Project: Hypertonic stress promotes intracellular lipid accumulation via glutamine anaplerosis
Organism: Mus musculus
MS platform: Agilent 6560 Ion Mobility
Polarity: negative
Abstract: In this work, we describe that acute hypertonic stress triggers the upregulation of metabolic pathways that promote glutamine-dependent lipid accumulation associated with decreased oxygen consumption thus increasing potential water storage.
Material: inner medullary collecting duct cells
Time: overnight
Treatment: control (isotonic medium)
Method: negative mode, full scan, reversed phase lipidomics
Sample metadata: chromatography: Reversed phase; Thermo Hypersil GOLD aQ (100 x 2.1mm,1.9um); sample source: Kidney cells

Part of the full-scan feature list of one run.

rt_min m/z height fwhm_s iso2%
13.17 509.0230 7.7e3 52 -
13.17 401.0083 7.7e3 22 -
13.17 443.0151 7.7e3 16 -
13.17 725.0389 7.6e3 12 -
13.19 835.5907 2.3e4 8 -
13.19 605.5866 2.0e4 9 -
13.19 755.5428 1.3e4 16 -
13.19 519.0229 8.3e3 15 -
13.19 281.0004 8.2e3 8 -
13.19 269.0008 7.9e3 6 -
13.19 803.0479 7.8e3 14 -
13.19 793.0445 7.7e3 11 -
13.19 705.6396 7.6e3 27 -
13.20 679.6228 2.0e4 20 -
13.20 593.4088 1.5e4 22 -
13.20 693.6378 1.4e4 12 -
13.20 391.0074 8.5e3 19 -
13.20 787.0486 7.9e3 16 -
13.20 793.6896 7.9e3 32 -
13.20 613.0273 7.7e3 10 -
13.22 858.5897 2.0e4 10 -
13.22 719.6563 1.3e4 108 -
13.22 1419.0945 8.5e3 11 -
13.22 777.6880 8.1e3 18 -
13.22 497.0197 7.7e3 25 -
13.24 922.5786 2.0e4 8 -
13.24 824.5729 1.7e4 12 -
13.24 1462.8762 1.6e4 6 40
13.24 799.5520 1.2e4 5 -
13.24 852.6039 9.2e3 6 -
13.24 1517.0888 7.7e3 6 -
13.24 1586.1523 7.6e3 6 -
13.25 640.6242 2.2e4 9 -
13.25 1602.1494 1.5e4 6 60
13.25 1533.1530 1.1e4 7 -
13.27 1640.1802 2.2e4 6 57
13.27 1588.1517 1.6e4 6 -
13.27 1647.1421 1.2e4 8 -
13.28 846.5490 1.9e4 7 -
13.28 886.6065 1.8e4 8 -
13.28 1514.1236 1.2e4 7 -
13.28 860.5928 1.2e4 7 -
13.30 690.5079 2.4e4 8 -
13.30 796.5501 1.5e4 11 -
13.30 1597.1279 9.7e3 13 -
13.32 1632.1348 2.0e4 11 -
13.32 185.1186 7.9e3 6 -
13.32 188.0899 7.7e3 6 -
13.33 194.5832 1.7e4 7 -
13.33 194.8354 1.6e4 7 -
13.33 195.0872 1.1e4 7 -
13.33 194.3314 1.0e4 8 -
13.35 172.9444 1.0e4 7 -
13.35 173.1858 1.0e4 5 -
13.37 201.1585 1.4e4 8 -
13.37 201.4134 1.3e4 8 -
13.37 179.4814 1.3e4 7 -
13.37 1634.1465 1.0e4 13 43
13.37 201.6684 1.0e4 8 -
13.37 179.7259 7.8e3 6 -
13.38 784.5113 1.9e4 11 -
13.38 179.2374 1.3e4 8 -
13.38 178.9936 8.6e3 8 -
13.40 239.0598 1.4e4 6 -
13.40 1658.1531 1.1e4 12 72
13.40 185.6140 8.9e3 10 -
13.40 185.8621 8.5e3 8 -
13.42 638.5371 1.2e4 7 -
13.42 1519.1049 8.7e3 6 -
13.42 1570.1168 7.7e3 15 -
13.43 1675.1690 1.7e4 7 51
13.43 635.5972 1.2e4 30 -
13.43 772.5831 1.1e4 5 -
13.43 173.0454 1.1e4 24 -
13.43 1488.1025 1.1e4 9 -
13.43 785.5779 9.4e3 16 -
13.43 176.9982 7.7e3 17 -
13.45 129.0190 9.9e3 45 -
13.45 162.9825 9.8e3 21 -
13.45 117.0190 8.1e3 12 -
13.47 1326.0711 2.4e4 10 -
13.47 1495.1043 1.5e4 30 -
13.47 827.6211 1.4e4 6 -
13.47 145.0501 8.0e3 13 -
13.48 106.4756 1.1e4 7 -
13.50 1314.0899 2.4e4 11 48
13.50 106.6752 9.7e3 7 -
13.52 1102.0482 1.4e4 8 39
13.52 640.5513 8.9e3 9 -
13.52 1240.0535 8.4e3 8 -
13.53 1390.1255 2.0e4 10 94
13.53 834.7552 1.8e4 8 -
13.53 624.5221 1.4e4 11 -
13.53 1252.0537 1.2e4 9 41
13.53 835.7417 1.1e4 44 -
13.53 593.5284 9.1e3 10 -
13.55 688.5261 8.3e3 17 -
13.57 1344.0829 2.2e4 7 48
13.57 1416.1378 1.7e4 8 44
13.57 1364.1020 1.7e4 9 -
